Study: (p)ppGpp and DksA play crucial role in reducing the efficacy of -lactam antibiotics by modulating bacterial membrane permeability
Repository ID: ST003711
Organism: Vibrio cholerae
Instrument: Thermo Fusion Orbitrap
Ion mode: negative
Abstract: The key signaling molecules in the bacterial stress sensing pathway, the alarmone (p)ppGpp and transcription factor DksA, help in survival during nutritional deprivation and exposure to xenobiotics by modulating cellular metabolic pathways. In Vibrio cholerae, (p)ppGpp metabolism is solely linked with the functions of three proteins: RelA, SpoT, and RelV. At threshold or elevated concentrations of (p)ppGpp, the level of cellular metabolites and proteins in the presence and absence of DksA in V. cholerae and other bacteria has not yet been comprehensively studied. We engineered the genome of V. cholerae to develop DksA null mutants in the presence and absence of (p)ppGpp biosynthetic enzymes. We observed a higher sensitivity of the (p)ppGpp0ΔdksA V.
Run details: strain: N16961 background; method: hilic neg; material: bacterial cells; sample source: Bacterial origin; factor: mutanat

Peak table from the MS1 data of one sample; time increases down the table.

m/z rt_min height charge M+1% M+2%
311.9077 5.13 6.9e3 - - -
428.8254 5.13 5.6e3 - - -
146.9658 5.13 5.1e3 - - -
118.0409 5.13 5.1e3 - - -
312.9915 5.13 5.1e3 - - -
156.8657 5.13 5.0e3 - - -
296.7598 5.13 4.9e3 - - -
232.0052 5.16 1.0e4 - - -
314.7311 5.16 1.0e4 - - -
121.9438 5.16 7.1e3 - - -
268.7933 5.16 7.1e3 - - -
325.1157 5.16 6.0e3 - - -
334.6943 5.19 6.3e4 - - -
135.0311 5.19 6.2e4 - - -
164.8381 5.19 6.0e4 - - -
243.0624 5.19 5.9e4 - - -
256.7672 5.19 4.9e4 - - -
182.8345 5.19 4.8e4 - - -
316.7230 5.19 4.7e4 - - -
204.0336 5.19 4.6e4 - - -
330.6999 5.19 4.5e4 - - -
134.8647 5.19 4.4e4 - - -
184.8315 5.19 4.2e4 - - -
260.7615 5.19 4.1e4 - - -
247.0405 5.19 4.1e4 1 18 -
112.8959 5.19 3.7e4 - - -
408.6269 5.19 3.3e4 - - -
318.7202 5.19 3.2e4 - - -
406.6296 5.19 3.2e4 - - -
482.5595 5.19 3.1e4 - - -
314.7260 5.19 2.8e4 - - -
227.0329 5.19 2.7e4 - - -
336.6915 5.19 2.6e4 - - -
163.8393 5.19 2.5e4 - - -
242.7903 5.19 2.5e4 - - -
480.5622 5.19 2.1e4 - - -
484.5568 5.19 2.0e4 - - -
410.6242 5.19 2.0e4 - - -
390.6552 5.19 2.0e4 - - -
392.6526 5.19 1.9e4 - - -
240.7933 5.19 1.7e4 - - -
464.5877 5.19 1.6e4 - - -
466.5850 5.19 1.6e4 - - -
558.4893 5.19 1.6e4 - - -
404.6324 5.19 1.5e4 - - -
144.8696 5.19 1.5e4 - - -
329.1528 5.19 1.5e4 - - -
202.9604 5.19 1.5e4 - - -
320.7175 5.19 1.4e4 - - -
165.0406 5.19 1.3e4 - - -
112.8970 5.19 1.3e4 - - -
486.5540 5.19 1.3e4 - - -
208.9346 5.19 1.3e4 - - -
554.4949 5.19 1.2e4 - - -
244.7875 5.19 1.2e4 - - -
146.8666 5.19 1.2e4 - - -
706.3548 5.19 1.2e4 - - -
614.4511 5.19 1.1e4 - - -
186.8286 5.19 1.1e4 - - -
632.4221 5.19 1.1e4 - - -
298.1774 5.19 1.0e4 - - -
616.4483 5.19 9.8e3 - - -
127.0399 5.19 9.7e3 - - -
243.0278 5.19 9.5e3 - - -
311.0999 5.19 9.4e3 - - -
388.6584 5.19 9.1e3 - - -
692.3780 5.19 8.7e3 - - -
229.0299 5.19 8.0e3 - - -
219.8455 5.19 8.0e3 - - -
302.7462 5.19 7.9e3 - - -
172.8425 5.19 7.1e3 - - -
686.3865 5.19 6.9e3 - - -
478.5651 5.19 6.9e3 - - -
415.2202 5.19 6.8e3 - - -
158.9390 5.19 6.2e3 - - -
600.4748 5.19 6.2e3 - - -
174.8395 5.19 6.0e3 - - -
676.4045 5.19 5.7e3 - - -
524.5446 5.19 5.5e3 - - -
988.1093 5.19 5.4e3 - - -
412.6215 5.19 5.4e3 - - -
338.6891 5.19 5.3e3 - - -
470.5800 5.19 5.1e3 - - -
257.8193 5.22 5.4e4 - - -
227.1402 5.22 4.0e4 - - -
258.1461 5.22 3.5e4 - - -
110.8999 5.22 1.9e4 - - -
540.5180 5.22 1.6e4 - - -
556.4920 5.22 1.3e4 - - -
468.5826 5.22 1.2e4 - - -
96.9219 5.22 1.2e4 - - -
206.0024 5.22 1.0e4 - - -
630.4249 5.22 8.8e3 - - -
544.5126 5.22 7.6e3 - - -
388.6641 5.22 7.2e3 - - -
400.1018 5.22 6.0e3 - - -
255.8222 5.25 5.5e4 - - -
155.8655 5.25 4.0e4 - - -
924.4862 5.25 3.4e4 2 97 -
232.9755 5.25 2.5e4 - - -
